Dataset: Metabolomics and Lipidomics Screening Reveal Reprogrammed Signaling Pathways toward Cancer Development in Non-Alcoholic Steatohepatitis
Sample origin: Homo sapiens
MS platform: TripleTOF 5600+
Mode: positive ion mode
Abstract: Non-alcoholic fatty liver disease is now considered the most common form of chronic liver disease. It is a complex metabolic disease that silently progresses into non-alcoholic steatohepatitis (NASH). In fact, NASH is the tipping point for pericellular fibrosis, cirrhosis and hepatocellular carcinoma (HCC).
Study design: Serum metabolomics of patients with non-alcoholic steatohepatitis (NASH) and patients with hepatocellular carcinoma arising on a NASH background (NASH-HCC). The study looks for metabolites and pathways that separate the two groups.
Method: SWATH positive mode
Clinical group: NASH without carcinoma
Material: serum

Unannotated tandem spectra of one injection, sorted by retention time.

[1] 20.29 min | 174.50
57.069:14 73.065:15 79.054:14 91.053:14 102.088:14 105.067:13 109.061:17 128.063:16 133.069:15 135.043:18 135.108:17 143.077:17 145.073:14 149.023:69 157.097:20 158.153:100 163.038:13 170.096:14

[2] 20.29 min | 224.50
73.066:11 95.087:12 119.085:13 121.029:12 129.067:14 131.087:11 149.023:100 159.066:18 177.058:18 177.131:14 205.157:66 206.159:14 207.173:21 214.088:11 217.105:13 219.177:15 220.184:20 222.115:11

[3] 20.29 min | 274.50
57.069:4 121.026:3 149.023:100 150.027:16 158.154:3 205.087:7 256.300:5 270.280:19 271.282:4

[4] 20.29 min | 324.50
95.086:39 106.086:93 147.080:47 155.145:40 245.228:33 263.237:35 281.247:100 282.255:40 283.258:90 293.246:31 299.255:43 301.136:72 304.300:90 309.228:41 313.241:35 317.116:47 319.300:44 321.232:67

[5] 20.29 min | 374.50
133.099:24 149.023:100 163.074:25 195.124:27 319.262:36 331.264:66 332.263:24 333.275:45 343.264:34 345.277:41 349.273:45 357.277:44 361.268:39 363.293:37 366.302:58 368.323:27 368.394:25 369.311:24

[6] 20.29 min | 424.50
185.119:46 331.265:34 355.264:36 357.280:49 373.279:38 375.290:52 385.313:57 387.323:34 389.344:67 393.301:36 403.333:89 404.346:32 405.354:33 411.327:39 413.343:94 417.313:35 421.332:100 422.334:36

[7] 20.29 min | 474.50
389.342:21 405.333:24 411.324:48 413.339:29 415.333:21 429.335:74 430.337:24 431.349:49 445.331:30 447.347:100 448.351:35 449.360:45 450.361:24 461.324:38 463.342:35 465.357:78 466.359:29 467.371:33

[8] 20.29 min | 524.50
281.053:20 473.362:19 489.359:17 501.299:33 503.317:100 504.322:42 505.333:65 506.338:25 507.365:44 508.377:41 509.384:23 510.395:81 511.395:32 512.414:22 513.355:20 519.315:19 521.423:48 522.421:20

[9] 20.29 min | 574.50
371.226:53 535.401:48 550.626:47 551.387:76 553.375:77 555.363:54 556.444:89 557.375:64 557.446:40 559.394:63 559.471:54 561.315:44 561.410:100 562.412:46 563.336:81 567.336:77 569.320:38 571.341:87

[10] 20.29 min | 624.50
355.068:73 429.322:43 540.448:47 600.465:28 601.462:41 605.392:78 607.358:34 607.442:28 609.463:42 610.185:100 611.184:68 612.180:58 613.184:35 615.442:43 617.437:62 619.485:75 620.497:27 621.398:74

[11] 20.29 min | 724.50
184.074:79 628.499:14 652.410:25 654.427:22 705.456:17 707.344:14 709.374:17 709.454:61 710.460:18 711.486:99 712.474:33 713.505:100 714.503:55 715.512:20 716.521:18 719.520:15 722.524:25 724.491:15

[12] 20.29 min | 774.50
184.074:40 185.077:5 737.451:4 753.467:6 758.573:100 759.576:55 760.583:37 761.588:15 762.598:4 766.580:4 767.567:3

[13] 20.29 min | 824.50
184.071:75 758.569:11 800.538:10 804.549:19 806.569:81 807.568:41 808.583:89 809.584:34 810.602:100 811.596:47 811.654:20 812.592:16 814.581:13 816.584:11 818.594:12 820.523:45 821.538:43 822.536:52

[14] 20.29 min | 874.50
184.074:44 796.520:71 850.564:100 852.600:52 854.573:58 855.535:61 856.527:76 857.566:39 858.504:41 859.516:63 861.504:43 864.553:39 865.632:39 869.513:65 870.486:51 870.562:56 871.441:48 872.644:42

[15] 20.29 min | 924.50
465.349:62 479.330:63 487.332:87 503.315:100 511.344:72 549.370:62 639.200:75 798.514:69 900.954:92 904.594:63 906.258:64 906.581:64 906.665:86 910.579:67 913.577:83 916.570:89 919.574:64 922.021:81

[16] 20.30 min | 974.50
487.345:51 501.291:36 503.320:100 515.295:35 519.310:41 523.347:46 525.302:60 527.304:41 529.349:38 530.352:31 532.377:51 533.388:31 543.288:30 954.612:40 957.556:39 964.684:33 966.693:41 971.635:37

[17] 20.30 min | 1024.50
503.317:73 541.285:84 543.279:55 545.327:72 546.327:77 547.353:67 548.345:83 583.300:57 1001.619:100 1005.630:55 1007.683:63 1009.663:68 1010.742:83 1012.603:55 1012.697:58 1013.563:55 1016.651:70 1021.601:76

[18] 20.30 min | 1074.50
503.312:59 573.373:47 577.382:58 591.377:49 615.350:80 619.488:60 713.498:44 1051.553:48 1054.686:73 1055.507:51 1055.591:49 1059.630:53 1062.611:100 1068.756:88 1069.600:54 1070.375:56 1070.799:74 1071.666:54

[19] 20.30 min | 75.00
53.003:11 53.037:6 56.049:5 59.049:100 60.052:8 61.031:10 69.044:12 70.065:4 72.043:3 72.080:5

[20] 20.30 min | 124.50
58.065:40 59.048:95 59.070:20 60.051:10 65.037:33 70.063:11 72.080:16 73.062:22 77.037:13 91.053:24 93.054:12 103.056:11 108.080:15 114.089:15 118.084:100 119.087:11 121.027:37 122.096:11

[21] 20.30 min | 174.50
73.064:13 77.038:15 93.068:19 102.092:31 121.032:14 135.045:33 146.081:18 149.025:53 151.111:23 158.098:22 158.156:100 159.078:15 159.158:15 162.114:24 163.044:26 164.137:16 170.101:16 171.154:17

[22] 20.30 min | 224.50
57.071:17 77.039:15 79.053:16 91.055:19 129.069:15 131.082:18 133.100:19 145.101:16 149.023:100 159.065:40 177.055:14 203.140:17 205.158:86 206.160:17 207.167:25 217.105:17 219.178:15 220.181:35

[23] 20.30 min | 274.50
57.070:6 81.070:3 95.085:3 121.028:5 149.023:100 150.024:19 201.046:3 205.086:4 256.300:5 270.280:16

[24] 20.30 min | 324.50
88.074:51 91.052:31 95.083:33 106.085:78 133.097:35 147.077:61 197.926:34 263.232:37 281.245:100 283.260:71 291.230:30 301.136:33 304.297:84 309.237:52 317.112:53 319.262:39 319.295:30 321.235:70

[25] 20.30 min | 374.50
149.022:100 163.075:34 195.125:51 315.270:36 319.264:33 331.262:76 333.275:46 339.273:31 341.262:39 343.261:64 345.281:46 355.080:31 355.262:50 357.282:69 361.277:34 363.291:41 366.301:81 367.304:45

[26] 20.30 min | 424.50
133.097:32 223.169:27 357.280:56 375.292:43 385.312:43 387.322:30 389.343:46 393.302:28 401.317:31 403.326:93 404.333:31 405.352:27 411.322:42 413.339:82 415.296:48 419.310:29 421.332:100 422.333:32

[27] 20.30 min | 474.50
387.326:22 389.341:25 403.343:23 411.327:40 413.340:32 429.338:74 430.340:23 431.353:43 432.355:22 445.335:31 447.347:100 448.349:32 449.364:42 461.327:32 463.342:43 465.358:65 466.360:29 467.373:27

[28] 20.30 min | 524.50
281.050:20 473.362:23 489.355:18 501.297:35 503.312:100 504.316:40 505.327:63 506.329:27 507.357:47 508.373:41 509.378:27 510.390:81 511.394:26 512.410:28 519.309:21 521.322:16 521.416:41 522.417:19

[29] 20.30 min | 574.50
517.375:48 519.396:55 521.418:53 550.623:41 551.377:98 553.366:51 555.364:51 556.441:91 557.376:48 559.396:86 559.471:60 561.324:60 561.402:86 563.334:100 564.326:41 567.360:49 571.341:82 572.347:41

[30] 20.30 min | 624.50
355.073:68 429.321:48 540.451:51 601.474:49 603.413:43 605.423:55 607.437:43 609.462:61 610.188:92 611.186:70 612.184:45 613.190:34 615.433:62 616.430:46 617.453:81 619.491:81 620.482:54 621.400:100

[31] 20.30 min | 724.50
184.074:68 628.503:16 652.413:12 654.427:15 702.526:12 703.417:14 705.445:10 709.450:66 710.449:31 711.477:89 712.488:50 713.501:100 714.498:39 715.505:34 716.514:25 717.452:10 717.524:17 722.542:14

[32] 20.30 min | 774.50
184.073:41 185.076:5 737.442:5 758.570:100 759.574:58 760.581:38 761.587:16 762.585:5 766.570:6

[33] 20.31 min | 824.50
184.073:66 758.576:9 763.482:8 800.549:11 801.533:12 804.549:30 805.570:8 806.570:75 807.572:40 808.583:82 809.584:56 810.603:100 811.605:68 812.607:15 814.552:13 820.533:71 821.531:34 822.543:54

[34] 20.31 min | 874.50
796.538:100 845.614:54 850.570:71 852.552:62 854.495:49 855.531:95 856.585:78 858.401:57 859.607:62 860.620:68 861.525:67 862.586:67 863.548:73 864.566:71 865.563:62 867.534:48 869.502:58 870.552:57

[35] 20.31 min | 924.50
481.360:55 483.337:44 487.341:100 503.311:47 505.342:56 507.350:47 511.342:62 797.535:58 901.583:67 905.519:49 906.265:51 908.439:47 909.575:45 913.587:49 914.547:47 919.601:80 922.019:74 922.502:49

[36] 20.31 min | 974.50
487.344:70 488.338:45 503.315:100 505.327:96 507.359:81 523.337:45 525.299:51 527.303:73 529.340:59 533.355:50 796.520:53 954.703:48 955.627:56 963.560:67 966.673:67 969.689:54 970.751:65 971.585:50

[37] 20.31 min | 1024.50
503.324:61 525.293:64 541.270:100 545.315:67 546.338:85 547.343:100 548.344:93 550.312:61 563.207:55 578.396:53 593.327:62 1008.643:57 1009.659:78 1010.695:94 1012.510:68 1013.639:79 1017.658:60 1022.759:58

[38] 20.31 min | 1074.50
548.342:48 589.336:42 631.352:40 796.526:99 1052.666:54 1054.770:43 1056.752:52 1059.095:52 1059.685:41 1063.419:43 1063.705:52 1065.609:100 1068.607:54 1068.824:52 1069.563:65 1069.689:52 1070.787:39 1071.806:69

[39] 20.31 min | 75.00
53.000:10 53.037:7 55.055:5 57.055:4 58.867:4 59.048:100 60.048:8 61.026:12 68.049:3 69.044:11 70.064:12 72.043:3 72.079:39

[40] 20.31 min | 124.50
55.053:12 58.065:42 59.048:90 59.071:31 65.037:37 72.079:25 73.063:22 77.038:12 81.067:12 91.054:16 92.049:11 93.057:23 106.064:12 108.077:21 115.055:10 118.085:100 121.027:35 122.092:15

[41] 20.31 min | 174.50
73.064:9 81.071:11 91.054:10 105.069:13 115.054:10 117.062:11 135.047:14 135.102:19 149.023:43 152.146:13 156.083:12 158.100:18 158.154:100 162.114:10 163.039:12 163.118:11 170.096:13 171.153:10

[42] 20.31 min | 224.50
57.070:13 93.071:14 105.071:14 129.070:14 131.085:14 141.000:15 145.098:17 149.023:100 159.066:26 161.097:15 163.147:13 177.055:19 177.130:20 203.145:15 205.160:91 217.108:15 219.173:24 220.181:28

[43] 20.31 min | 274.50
57.070:3 149.023:100 150.025:12 205.084:5 256.298:5 270.278:19 271.279:3

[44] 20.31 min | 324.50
106.086:79 112.898:24 133.101:22 147.080:48 197.927:24 281.246:100 282.248:25 283.261:46 297.238:22 299.256:23 300.353:31 301.139:30 304.300:58 309.233:26 317.112:44 318.253:21 319.291:38 321.238:29

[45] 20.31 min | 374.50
131.087:30 149.023:100 195.125:30 199.924:31 331.266:79 333.283:55 339.280:33 343.258:50 345.276:33 349.273:30 351.297:29 355.068:29 357.275:57 358.287:35 360.363:32 361.272:34 363.290:49 366.295:45

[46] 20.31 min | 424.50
133.096:30 239.148:46 331.263:29 357.280:53 373.280:30 375.295:62 385.312:59 387.320:35 389.343:46 393.306:36 403.330:100 405.348:36 411.326:47 413.342:85 414.342:34 415.293:44 421.333:84 422.332:32

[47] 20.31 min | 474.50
283.177:25 403.345:26 405.342:25 411.326:47 413.340:27 429.338:64 430.342:28 431.351:45 432.358:23 445.332:30 447.348:100 448.351:36 449.361:41 461.328:35 463.338:42 465.359:63 466.360:31 467.374:30

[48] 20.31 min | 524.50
281.053:18 473.365:22 489.360:17 491.377:18 501.303:33 503.318:100 504.320:40 505.333:67 506.339:29 507.363:51 508.375:37 509.383:25 510.393:74 511.394:35 512.417:27 513.356:20 521.421:38 522.420:20

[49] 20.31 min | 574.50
371.226:36 403.146:31 521.419:38 551.382:84 555.361:51 556.442:78 557.380:67 559.370:52 559.470:55 561.307:32 561.407:69 561.483:33 562.340:75 563.330:74 567.335:78 569.323:45 571.344:100 572.343:43

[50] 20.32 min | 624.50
355.069:55 429.320:50 601.415:53 605.392:74 609.460:41 610.177:72 611.181:54 611.420:46 612.181:43 613.184:33 615.367:33 615.440:46 616.434:32 617.437:73 618.427:38 619.485:100 620.489:38 621.401:58

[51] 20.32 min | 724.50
184.073:100 628.495:38 629.498:19 652.408:25 654.429:22 703.557:34 704.556:22 706.544:23 708.482:25 709.442:88 710.446:37 711.472:88 712.479:43 713.494:76 714.502:31 715.501:25 716.528:32 722.516:21

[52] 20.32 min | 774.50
184.073:38 185.076:6 737.455:6 738.450:3 753.469:4 758.571:100 759.574:57 760.583:38 761.586:15 762.592:4 766.565:5 767.552:3 770.535:4 772.560:4

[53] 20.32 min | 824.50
184.072:68 763.472:11 800.566:17 804.557:24 805.552:14 806.567:71 807.573:38 808.584:89 809.582:50 810.597:100 811.616:69 812.544:11 812.618:25 814.551:13 817.575:13 820.522:56 821.536:32 822.539:61

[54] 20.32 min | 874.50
184.074:30 796.530:67 798.536:36 850.552:36 852.589:48 854.535:68 855.396:28 855.539:100 856.556:67 857.514:37 858.558:57 859.515:75 860.584:34 864.573:31 866.507:29 867.514:32 869.543:56 872.566:46

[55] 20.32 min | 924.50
465.359:40 477.307:32 481.353:42 485.332:39 487.340:100 489.344:58 503.316:76 504.316:33 505.321:52 549.365:38 796.524:33 884.544:33 902.520:49 904.451:50 906.673:45 907.255:41 908.267:32 916.593:57

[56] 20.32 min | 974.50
465.362:52 487.335:81 489.348:66 501.301:70 503.322:100 505.335:71 507.370:53 523.338:86 527.298:67 529.356:62 953.600:59 954.635:78 955.619:55 957.573:61 961.580:63 966.691:53 969.629:63 971.645:59

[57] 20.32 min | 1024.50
532.376:70 537.240:50 539.248:52 541.260:69 545.329:100 548.338:52 559.282:54 561.295:79 562.337:56 563.253:51 796.518:62 1006.651:70 1007.631:51 1009.852:56 1010.700:64 1011.673:52 1012.720:52 1019.591:52

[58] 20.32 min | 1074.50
583.272:57 796.539:62 1051.707:55 1053.621:74 1054.739:57 1056.443:52 1056.870:52 1057.593:52 1057.740:100 1061.653:53 1063.620:76 1064.541:83 1065.655:69 1066.708:48 1067.745:69 1070.645:53 1072.576:65 1072.667:48

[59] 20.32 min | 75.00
53.000:11 53.037:6 58.869:3 59.048:100 60.052:8 61.033:15 69.042:10 70.063:9 72.076:4

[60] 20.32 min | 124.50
55.053:13 58.065:26 59.050:79 59.073:29 65.039:48 67.054:12 70.064:13 73.066:25 79.056:16 91.053:12 93.057:15 106.068:13 109.011:18 114.096:17 115.055:15 118.087:100 121.032:29 122.095:20

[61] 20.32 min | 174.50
57.071:9 65.039:9 77.038:11 102.093:14 107.086:9 135.045:18 135.103:17 143.077:11 149.024:45 152.144:10 156.080:11 158.101:11 158.155:100 159.158:12 160.111:9 163.040:9 170.098:9 171.148:10

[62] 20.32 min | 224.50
77.036:18 91.053:18 93.067:17 95.083:18 121.100:18 129.064:19 145.100:18 149.021:100 159.066:32 173.095:21 177.124:22 203.139:24 205.156:98 206.160:32 207.159:22 217.108:21 219.173:23 220.178:45

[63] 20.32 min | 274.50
57.069:4 149.022:100 150.024:13 205.085:6 256.298:6 270.279:16 271.280:3

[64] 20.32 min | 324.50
106.085:80 109.102:33 112.895:30 147.082:59 199.168:30 279.231:42 281.250:100 283.264:59 293.251:42 299.261:36 300.355:31 301.141:37 304.304:69 307.238:54 309.235:32 317.116:47 319.308:37 321.235:49

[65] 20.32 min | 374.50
129.053:25 149.023:100 163.076:26 195.122:38 259.200:33 315.269:27 319.264:29 331.264:46 333.281:42 335.275:32 343.265:41 345.277:36 349.277:35 355.073:28 357.277:94 363.298:43 366.296:40 367.297:34

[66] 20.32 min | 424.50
239.151:52 331.265:37 357.281:61 373.280:33 375.292:77 385.309:58 387.324:34 389.338:64 391.300:36 401.319:45 403.336:100 404.335:35 405.331:47 411.322:42 413.341:79 415.283:32 421.331:89 422.331:46

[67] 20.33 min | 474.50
389.345:34 405.342:27 411.329:59 413.344:37 415.339:25 429.338:78 430.343:27 431.351:55 433.344:29 445.332:33 447.350:100 448.350:37 449.365:47 461.329:41 463.342:43 465.359:76 466.362:37 467.371:31

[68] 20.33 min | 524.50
281.051:23 473.364:23 501.303:34 503.315:100 504.321:40 505.333:68 506.342:27 507.366:50 508.375:38 509.381:26 510.394:65 511.394:22 512.412:21 515.370:24 517.370:25 519.311:19 521.327:24 521.423:36

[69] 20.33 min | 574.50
403.145:57 517.379:46 521.418:64 551.376:100 552.384:45 555.357:53 556.441:70 557.381:75 559.390:52 559.468:57 561.395:90 562.339:48 563.337:51 565.354:52 567.349:48 569.315:41 571.339:83 572.346:46

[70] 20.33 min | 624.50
355.073:64 429.319:47 540.448:30 603.412:33 605.420:62 607.374:37 609.454:61 610.187:81 611.187:46 612.179:56 613.191:37 614.428:30 615.378:33 615.442:49 617.446:73 619.481:100 620.493:39 621.397:61

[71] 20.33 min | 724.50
184.073:64 628.507:26 654.424:20 699.510:13 701.366:15 703.426:16 706.530:17 707.353:19 708.374:13 709.453:63 710.450:21 711.483:99 712.487:50 713.503:100 714.493:34 715.501:25 716.524:34 722.525:21

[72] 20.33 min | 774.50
184.074:37 185.077:4 737.456:7 753.472:4 758.571:100 759.574:57 760.583:38 761.584:17 762.591:4 766.571:3 770.513:3

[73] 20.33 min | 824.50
184.073:74 804.544:34 805.561:13 806.570:71 807.567:32 808.586:100 809.581:53 810.601:98 811.607:67 812.519:15 812.622:31 813.525:15 816.584:12 818.606:12 819.565:11 820.536:52 821.545:31 822.536:58

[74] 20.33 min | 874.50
796.523:61 851.619:38 852.603:54 853.534:45 854.508:58 855.507:44 856.563:100 857.543:67 858.527:74 860.544:48 861.536:52 863.591:49 865.006:49 866.578:41 868.551:42 870.556:46 872.463:50 872.554:44
